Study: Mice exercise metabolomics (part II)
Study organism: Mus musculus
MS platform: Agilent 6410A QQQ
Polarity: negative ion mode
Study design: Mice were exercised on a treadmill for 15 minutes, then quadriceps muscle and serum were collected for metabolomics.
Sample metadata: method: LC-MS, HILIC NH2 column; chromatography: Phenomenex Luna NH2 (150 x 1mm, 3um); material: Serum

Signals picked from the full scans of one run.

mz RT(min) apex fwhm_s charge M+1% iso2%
205.077 16.06 1.0e3 11 - - -
219.090 16.06 9.9e2 9 - - -
162.843 16.07 2.3e3 12 - - -
215.130 16.07 9.2e2 7 - - -
515.283 16.07 8.8e2 21 - - -
203.092 16.07 7.3e2 7 - - -
173.083 16.09 1.8e3 13 - - -
261.065 16.09 1.3e3 14 - - -
352.858 16.09 8.5e2 15 - - -
637.352 16.09 7.4e2 58 - - -
238.982 16.11 2.1e3 15 - - -
173.086 16.11 1.4e3 13 - - -
130.996 16.11 1.3e3 14 - - -
164.840 16.11 1.1e3 43 - - -
191.061 16.11 1.1e3 8 - - -
131.037 16.11 9.3e2 5 - - -
115.079 16.11 9.0e2 24 - - -
365.896 16.11 7.6e2 13 - - -
153.871 16.11 7.5e2 21 - - -
145.055 16.12 1.2e3 11 - - -
208.076 16.12 1.1e3 31 - - -
250.987 16.12 1.0e3 14 - - -
327.018 16.12 9.2e2 11 - - -
152.990 16.12 8.4e2 9 - - -
370.873 16.12 7.7e2 65 - - -
219.848 16.14 1.5e3 43 - - -
171.139 16.14 1.1e3 12 - - -
338.898 16.14 7.9e2 30 - - -
334.147 16.14 7.5e2 20 - - -
488.285 16.16 1.1e3 65 - - -
263.060 16.16 8.0e2 27 - - -
129.095 16.16 7.9e2 21 - - -
117.020 16.16 7.4e2 10 - - -
147.032 16.17 1.2e3 15 - - -
285.099 16.17 1.1e3 17 - - -
117.024 16.17 9.2e2 8 - - -
115.005 16.21 1.3e3 7 - - -
337.904 16.21 1.2e3 18 - - -
396.867 16.21 1.1e3 69 - - -
195.033 16.24 1.0e3 7 - - -
176.049 16.26 1.6e3 38 - - -
274.887 16.26 9.7e2 8 - - -
365.892 16.26 8.6e2 19 - - -
170.836 16.26 7.5e2 26 - - -
442.870 16.26 7.4e2 83 - - -
188.984 16.27 1.6e3 11 - - -
314.908 16.29 1.5e3 11 - - -
461.280 16.31 9.9e2 9 - - -
259.824 16.31 9.4e2 9 - - -
289.104 16.31 7.6e2 6 - - -
250.991 16.32 1.1e3 10 - - -
171.009 16.34 1.1e3 8 - - -
417.074 16.34 7.8e2 69 - - -
173.959 16.36 1.2e3 9 - - -
335.908 16.36 8.9e2 34 - - -
444.245 16.36 8.5e2 23 - - -
274.056 16.36 8.2e2 18 - - -
172.833 16.36 7.4e2 7 - - -
174.960 16.37 1.5e3 42 - - -
290.909 16.37 1.1e3 11 - - -
180.992 16.37 7.7e2 11 - - -
289.912 16.39 1.4e3 20 - - -
285.104 16.39 1.0e3 9 - - -
141.019 16.39 8.9e2 30 - - -
195.909 16.39 8.2e2 15 - - -
193.057 16.41 1.0e3 29 - - -
337.899 16.41 8.1e2 8 - - -
314.910 16.42 1.2e3 11 - - -
156.954 16.42 7.8e2 9 - - -
249.042 16.44 2.2e3 5 - - -
289.035 16.44 2.0e3 10 - - -
199.172 16.44 7.2e2 48 - - -
489.287 16.47 1.6e3 6 - - -
257.927 16.47 9.5e2 12 - - -
171.139 16.51 9.9e2 34 - - -
299.824 16.52 1.4e3 14 - - -
221.846 16.52 1.2e3 80 - - -
449.293 16.52 1.1e3 21 - - -
136.895 16.52 1.0e3 26 - - -
115.079 16.52 9.2e2 42 - - -
227.207 16.52 8.0e2 15 - - -
501.262 16.54 1.2e3 7 - - -
250.980 16.54 8.9e2 9 - - -
348.916 16.56 1.6e3 9 - - -
136.891 16.56 1.1e3 12 - - -
195.039 16.56 1.0e3 24 - - -
212.936 16.56 8.1e2 15 - - -
209.070 16.56 7.4e2 4 - - -
1033.987 16.56 7.3e2 81 - - -
211.935 16.57 1.3e3 13 - - -
248.046 16.57 1.1e3 35 - - -
335.798 16.57 9.3e2 13 - - -
444.901 16.57 7.4e2 8 - - -
505.279 16.59 8.0e2 21 - - -
299.820 16.61 1.5e3 13 - - -
332.916 16.61 1.1e3 15 - - -
396.867 16.62 1.4e3 31 - - -
327.020 16.62 1.1e3 44 - - -
333.802 16.62 1.0e3 49 - - -
365.901 16.62 8.7e2 9 - - -
